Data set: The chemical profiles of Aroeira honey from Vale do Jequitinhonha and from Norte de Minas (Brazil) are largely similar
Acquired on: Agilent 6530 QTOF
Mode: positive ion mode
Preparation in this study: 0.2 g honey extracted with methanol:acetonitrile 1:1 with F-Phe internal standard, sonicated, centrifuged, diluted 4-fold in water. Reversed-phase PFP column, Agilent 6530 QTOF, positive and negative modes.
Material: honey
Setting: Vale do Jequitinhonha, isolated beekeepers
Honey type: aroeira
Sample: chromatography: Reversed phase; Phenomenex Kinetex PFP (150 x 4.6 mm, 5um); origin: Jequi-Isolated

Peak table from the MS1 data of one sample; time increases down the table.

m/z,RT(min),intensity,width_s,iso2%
234.147,3.71,1.6e3,6,-
371.317,3.71,9.1e2,28,-
218.932,3.72,1.1e3,7,-
216.123,3.72,9.8e2,22,-
383.151,3.73,9.2e2,7,-
255.271,3.73,8.4e2,4,-
207.033,3.75,9.2e2,20,-
152.071,3.75,8.8e2,5,-
371.319,3.75,8.6e2,4,-
111.045,3.76,1.4e3,15,-
329.084,3.76,1.1e3,5,-
329.171,3.77,1.3e3,20,-
160.112,3.77,8.4e2,13,-
193.931,3.78,1.7e3,13,-
316.995,3.80,1.6e3,25,-
445.795,3.81,1.1e3,50,-
114.949,3.81,9.5e2,8,-
180.973,3.81,9.2e2,3,-
142.947,3.82,1.1e3,6,-
140.986,3.83,9.8e2,7,-
134.942,3.83,9.1e2,15,-
145.008,3.83,8.8e2,15,-
168.951,3.84,1.0e3,15,-
157.007,3.84,1.0e3,6,-
179.072,3.85,1.1e3,17,-
120.954,3.86,3.1e3,94,-
273.184,3.86,1.0e3,8,-
116.072,3.86,1.9e3,9,-
391.285,3.87,2.7e3,73,-
122.965,3.87,1.9e3,9,-
219.046,3.87,1.2e3,13,-
116.933,3.87,1.1e3,4,-
142.907,3.87,1.0e3,10,-
106.972,3.87,9.1e2,18,-
275.110,3.88,2.2e3,12,-
109.944,3.88,2.0e3,6,-
329.175,3.89,1.2e3,8,-
127.072,3.89,1.1e3,19,-
113.035,3.89,1.1e3,9,-
255.268,3.89,1.0e3,11,-
132.101,3.89,8.5e2,15,-
441.802,3.90,1.6e3,26,-
219.049,3.90,1.0e3,7,-
174.991,3.91,1.1e3,34,-
216.941,3.91,9.3e2,7,-
129.102,3.91,8.6e2,10,-
112.998,3.91,8.5e2,10,-
179.068,3.92,8.8e2,6,-
114.066,3.93,1.3e3,5,-
113.062,3.93,1.0e3,9,-
110.071,3.94,1.8e3,44,-
353.302,3.94,9.8e2,12,-
158.997,3.95,1.2e3,3,-
122.097,3.96,2.3e3,11,-
339.127,3.96,2.0e3,16,-
126.949,3.96,1.0e3,3,-
104.009,3.97,2.0e3,4,-
109.102,3.97,9.9e2,9,-
220.925,3.97,8.7e2,3,-
137.045,3.99,1.5e3,7,-
218.933,3.99,8.4e2,6,-
254.996,4.00,1.0e3,4,-
122.054,4.01,1.1e3,8,-
180.974,4.01,1.1e3,8,-
142.950,4.01,8.6e2,7,-
392.287,4.02,1.1e3,25,-
204.057,4.02,9.5e2,8,-
419.317,4.03,1.3e3,5,-
134.943,4.03,1.2e3,17,-
236.148,4.03,1.0e3,6,-
157.008,4.03,9.7e2,20,-
102.944,4.04,1.7e3,16,-
116.931,4.04,1.4e3,10,-
219.050,4.04,9.1e2,6,-
166.959,4.05,1.9e3,34,-
174.993,4.05,1.0e3,7,-
105.033,4.07,1.1e3,10,-
170.996,4.08,1.4e3,13,-
188.881,4.08,1.1e3,4,-
140.985,4.08,8.4e2,3,-
109.944,4.10,2.0e3,3,-
149.063,4.10,1.7e3,7,-
309.124,4.10,1.2e3,23,-
303.147,4.10,9.8e2,7,-
124.040,4.11,1.2e3,3,-
102.129,4.12,1.1e3,7,-
105.070,4.12,1.0e3,8,-
271.263,4.12,9.1e2,16,-
198.931,4.15,1.2e3,13,-
219.047,4.15,1.1e3,5,-
234.909,4.15,9.4e2,10,-
156.980,4.16,9.5e2,4,-
167.032,4.17,1.6e3,7,-
316.999,4.17,9.5e2,8,-
234.149,4.18,1.9e3,27,-
150.112,4.18,1.3e3,27,-
113.035,4.18,1.2e3,7,-
250.085,4.18,1.1e3,4,-
154.975,4.18,8.6e2,5,-
122.097,4.18,2.4e3,5,-
149.059,4.18,2.1e3,5,-
329.173,4.18,1.8e3,37,-
111.044,4.18,1.2e3,22,-
107.085,4.18,1.0e3,6,-
233.137,4.18,1.0e3,8,-
279.157,4.19,1.7e3,3,-
125.927,4.19,1.5e3,4,-
273.184,4.19,1.4e3,17,-
245.082,4.19,8.4e2,6,-
255.268,4.20,1.4e3,12,-
245.077,4.20,1.2e3,9,-
445.798,4.20,1.1e3,6,-
122.967,4.21,1.8e3,31,-
297.241,4.21,1.8e3,19,-
339.128,4.21,1.1e3,11,-
219.044,4.21,9.6e2,3,-
325.273,4.21,9.0e2,6,-
151.028,4.22,1.1e3,12,-
330.175,4.22,8.7e2,8,-
250.088,4.23,9.8e2,9,-
223.066,4.24,9.1e2,31,-
126.950,4.24,9.0e2,13,-
441.801,4.24,1.1e3,12,-
157.007,4.24,9.8e2,5,-
315.159,4.25,1.4e3,22,-
179.071,4.25,1.1e3,24,-
168.948,4.25,9.0e2,6,-
152.903,4.26,2.7e3,75,-
110.071,4.26,1.9e3,17,-
382.144,4.26,1.2e3,3,-
243.941,4.26,1.1e3,21,-
924.014,4.26,9.7e2,36,-
269.108,4.26,8.5e2,12,-
275.109,4.27,1.3e3,4,-
112.958,4.27,1.2e3,4,-
138.964,4.28,3.0e3,59,-
109.944,4.28,1.6e3,14,-
198.931,4.28,1.0e3,5,-
218.934,4.28,8.9e2,11,-
124.936,4.28,8.4e2,7,-
229.156,4.29,1.3e3,7,-
219.050,4.29,8.6e2,5,-
121.098,4.29,9.0e2,11,-
124.963,4.30,1.0e3,3,-
134.942,4.30,1.0e3,20,-
193.930,4.31,1.8e3,33,-
141.003,4.31,1.5e3,14,-
157.008,4.33,1.1e3,17,-
170.997,4.34,1.2e3,14,-
175.920,4.35,1.6e3,17,-
140.957,4.36,2.4e3,52,-
137.965,4.36,1.3e3,10,-
114.970,4.36,8.9e2,10,-
217.105,4.36,8.8e2,8,-
127.072,4.38,8.8e2,4,-
382.151,4.39,1.4e3,8,-
151.030,4.39,9.2e2,5,-
130.991,4.39,8.7e2,7,-
116.932,4.40,1.4e3,22,-
122.948,4.40,1.1e3,5,-
109.103,4.40,1.1e3,6,-
154.975,4.40,8.8e2,7,-
339.127,4.41,2.0e3,20,-
207.032,4.42,1.2e3,13,-
236.150,4.42,8.9e2,11,-
273.096,4.43,1.9e3,19,-
158.996,4.43,9.6e2,8,-
240.943,4.45,2.8e3,110,-
316.993,4.45,1.1e3,10,-
112.999,4.45,1.0e3,9,-
120.908,4.45,8.5e2,4,-
441.803,4.46,1.3e3,14,-
127.074,4.46,1.2e3,10,-
104.009,4.47,1.5e3,33,-
353.301,4.47,9.8e2,4,-
250.880,4.47,8.6e2,16,-
122.097,4.48,2.4e3,5,-
109.944,4.48,2.3e3,3,-
273.185,4.48,1.3e3,14,-
106.973,4.48,1.2e3,36,-
255.269,4.48,1.2e3,5,-
125.929,4.48,1.2e3,3,-
107.068,4.48,1.1e3,6,-
188.880,4.48,1.1e3,18,-
273.221,4.48,8.6e2,4,-
122.966,4.49,1.9e3,5,-
151.028,4.49,1.0e3,4,-
161.060,4.50,2.3e3,10,-
149.062,4.50,2.0e3,13,-
123.118,4.50,9.3e2,12,-
122.054,4.51,1.3e3,23,-
105.033,4.51,8.8e2,23,-
216.942,4.51,8.5e2,16,-
140.999,4.51,1.2e3,6,-
271.208,4.51,8.4e2,8,-
124.897,4.52,9.8e2,8,-
943.990,4.52,9.8e2,12,-
240.942,4.53,2.1e3,5,-
198.931,4.54,1.1e3,15,-
146.095,4.54,8.4e2,4,-
316.997,4.54,8.4e2,4,-
277.148,4.55,1.2e3,6,-
265.025,4.55,1.1e3,13,-
135.081,4.55,9.6e2,23,-
303.152,4.55,9.1e2,6,-
122.969,4.56,1.4e3,3,-
141.959,4.56,1.2e3,7,-
140.984,4.56,9.2e2,7,-
126.968,4.56,8.7e2,19,-
154.976,4.56,8.6e2,7,-
114.064,4.56,8.5e2,5,-
100.932,4.57,1.9e3,18,-
125.929,4.60,1.0e3,12,-
124.964,4.60,8.4e2,16,-
271.262,4.61,1.1e3,16,-
255.269,4.61,8.9e2,9,-
316.993,4.62,9.6e2,4,-
218.933,4.62,9.0e2,12,-
175.918,4.62,1.3e3,4,-
240.944,4.63,2.3e3,9,-
217.105,4.63,8.9e2,5,-
309.122,4.63,8.4e2,13,-
142.949,4.64,8.9e2,5,-
269.108,4.65,1.3e3,8,-
109.101,4.66,1.3e3,5,-
180.976,4.66,8.6e2,18,-
128.951,4.67,2.5e3,25,-
219.048,4.67,1.2e3,30,-
174.992,4.67,1.5e3,5,-
107.085,4.67,1.3e3,3,-
120.908,4.67,1.0e3,13,-
127.071,4.67,9.7e2,5,-
137.066,4.68,1.4e3,5,-
141.958,4.68,1.2e3,9,-
445.799,4.68,1.1e3,5,-
142.906,4.69,9.1e2,36,-
233.137,4.70,9.8e2,8,-
111.047,4.70,9.2e2,4,-
134.943,4.70,8.8e2,17,-
117.935,4.71,9.1e2,3,-
346.136,4.72,8.7e2,5,-
250.084,4.72,8.4e2,8,-
148.074,4.73,9.5e2,5,-
179.072,4.74,1.0e3,5,-
230.138,4.75,1.9e3,12,-
198.932,4.75,1.2e3,19,-
105.035,4.76,1.0e3,10,-
311.140,4.77,8.6e2,15,-
218.935,4.78,9.6e2,4,-
126.949,4.78,8.6e2,10,-
149.062,4.78,1.4e3,13,-
219.046,4.78,1.3e3,8,-
295.159,4.78,1.2e3,7,-
345.138,4.79,3.1e3,24,-
126.968,4.79,9.9e2,8,-
188.881,4.79,8.4e2,10,-
122.055,4.80,1.4e3,9,-
419.317,4.80,1.2e3,17,-
193.927,4.81,1.3e3,6,-
207.032,4.81,1.0e3,27,-
237.086,4.82,2.0e3,4,-
138.091,4.82,8.4e2,10,-
102.128,4.83,1.4e3,12,-
104.009,4.83,1.3e3,23,-
128.050,4.83,9.8e2,9,-
120.080,4.83,8.8e2,4,-
132.003,4.83,8.5e2,5,-
140.955,4.83,1.5e3,4,-
175.920,4.83,1.5e3,17,-
315.157,4.83,1.4e3,9,-
150.113,4.84,1.3e3,31,-
329.171,4.84,1.1e3,4,-
298.130,4.85,1.0e3,23,-
329.083,4.85,9.6e2,4,-
229.155,4.86,2.1e3,67,-
110.070,4.86,1.9e3,6,-
234.149,4.86,1.8e3,31,-
114.066,4.86,1.0e3,16,-
237.088,4.87,2.6e3,5,-
280.118,4.87,2.2e3,20,-
158.999,4.87,8.5e2,6,-
219.077,4.88,9.5e2,8,-
366.116,4.89,1.9e3,23,-
353.304,4.89,1.1e3,7,-
104.108,4.89,8.7e2,8,-
316.994,4.90,1.0e3,14,-
154.974,4.91,1.0e3,4,-
109.944,4.92,1.6e3,5,-
328.129,4.93,1.3e3,4,-
112.998,4.93,1.1e3,2,-
308.113,4.94,2.3e3,22,-
216.124,4.94,1.0e3,23,-
149.059,4.94,1.6e3,5,-
339.128,4.94,1.2e3,8,-
279.159,4.95,1.5e3,14,-
382.150,4.95,1.2e3,5,-
105.036,4.95,1.1e3,4,-
102.126,4.95,9.7e2,3,-
102.945,4.96,1.3e3,24,-
157.007,4.96,1.0e3,27,-
134.893,4.97,2.3e3,88,-
230.142,4.97,1.4e3,5,-
154.977,4.97,8.5e2,15,-
137.060,4.98,2.4e3,10,-
144.102,4.98,1.5e3,35,-
365.108,4.99,1.9e3,7,-
112.956,4.99,1.8e3,53,-
107.069,4.99,9.2e2,12,-
107.050,5.00,2.0e3,7,-
193.930,5.00,1.6e3,21,-
309.122,5.00,1.4e3,24,-
166.056,5.00,1.9e3,8,-
248.151,5.00,1.5e3,5,-
109.066,5.00,1.4e3,10,-
279.159,5.00,1.3e3,12,-
265.024,5.00,1.1e3,10,-
234.908,5.00,9.4e2,13,-
183.082,5.00,8.8e2,6,-
230.140,5.01,2.1e3,19,-
122.068,5.01,1.0e3,4,-
118.066,5.02,2.0e3,6,-
329.085,5.02,1.9e3,14,-
103.055,5.02,1.4e3,17,-
220.029,5.02,1.4e3,8,-
122.024,5.02,9.0e2,11,-
233.136,5.02,8.9e2,12,-
316.996,5.03,1.2e3,9,-
170.997,5.03,1.2e3,7,-
119.087,5.03,8.4e2,7,-
300.144,5.04,1.7e3,29,-
297.241,5.04,1.5e3,27,-
152.980,5.05,1.7e3,31,-
303.146,5.05,9.9e2,6,-
181.986,5.05,9.6e2,3,-
245.079,5.05,8.6e2,13,-
234.149,5.05,2.1e3,14,-
329.172,5.05,1.3e3,17,-
113.964,5.06,2.1e3,71,-
353.301,5.06,1.2e3,4,-
943.988,5.07,9.6e2,5,-
282.134,5.08,2.8e3,27,-
236.150,5.08,1.2e3,18,-
122.054,5.10,1.1e3,7,-
273.095,5.10,2.1e3,11,-
271.205,5.10,9.0e2,6,-
258.134,5.11,2.4e3,9,-
135.044,5.12,9.7e2,7,-
273.183,5.13,1.2e3,5,-
124.963,5.13,9.8e2,4,-
353.306,5.14,8.6e2,4,-
126.949,5.14,8.3e2,10,-
120.909,5.15,1.2e3,5,-
174.992,5.15,1.1e3,32,-
275.112,5.15,1.1e3,7,-
194.117,5.15,1.0e3,12,-
303.145,5.15,1.0e3,4,-
234.907,5.15,9.2e2,18,-
419.315,5.15,8.8e2,17,-
132.101,5.16,1.6e3,9,-
207.034,5.16,1.2e3,4,-
265.023,5.16,1.0e3,4,-
125.929,5.16,8.4e2,3,-
111.047,5.17,9.8e2,4,-
104.008,5.18,1.3e3,18,-
300.146,5.20,1.3e3,18,-
365.107,5.20,1.1e3,10,-
279.163,5.21,1.1e3,3,-
109.031,5.21,1.0e3,4,-
258.134,5.22,2.0e3,10,-
124.960,5.22,9.0e2,8,-
106.971,5.23,1.1e3,20,-
295.165,5.23,9.0e2,3,-
127.074,5.24,1.1e3,31,-
506.187,5.25,2.6e3,10,-
149.066,5.25,1.3e3,3,-
104.010,5.25,9.6e2,6,-
109.027,5.25,9.3e2,3,-
162.131,5.25,8.7e2,10,-
111.044,5.26,1.2e3,13,-
170.996,5.26,8.6e2,9,-
141.959,5.27,1.2e3,17,-
124.039,5.27,1.3e3,5,-
120.908,5.27,1.0e3,11,-
156.931,5.27,8.5e2,6,-
100.933,5.29,1.7e3,18,-
133.067,5.29,1.1e3,5,-
207.032,5.29,1.1e3,21,-
109.101,5.29,1.1e3,3,-
456.208,5.29,1.1e3,8,-
327.131,5.29,1.0e3,4,-
102.998,5.29,1.0e3,3,-
295.159,5.29,9.1e2,4,-
150.092,5.30,2.1e3,6,-
241.155,5.30,1.7e3,12,-
316.996,5.30,9.0e2,14,-
121.029,5.31,2.5e3,12,-
122.056,5.31,1.2e3,10,-
230.141,5.31,1.0e3,7,-
311.139,5.32,1.0e3,14,-
236.147,5.32,1.2e3,5,-
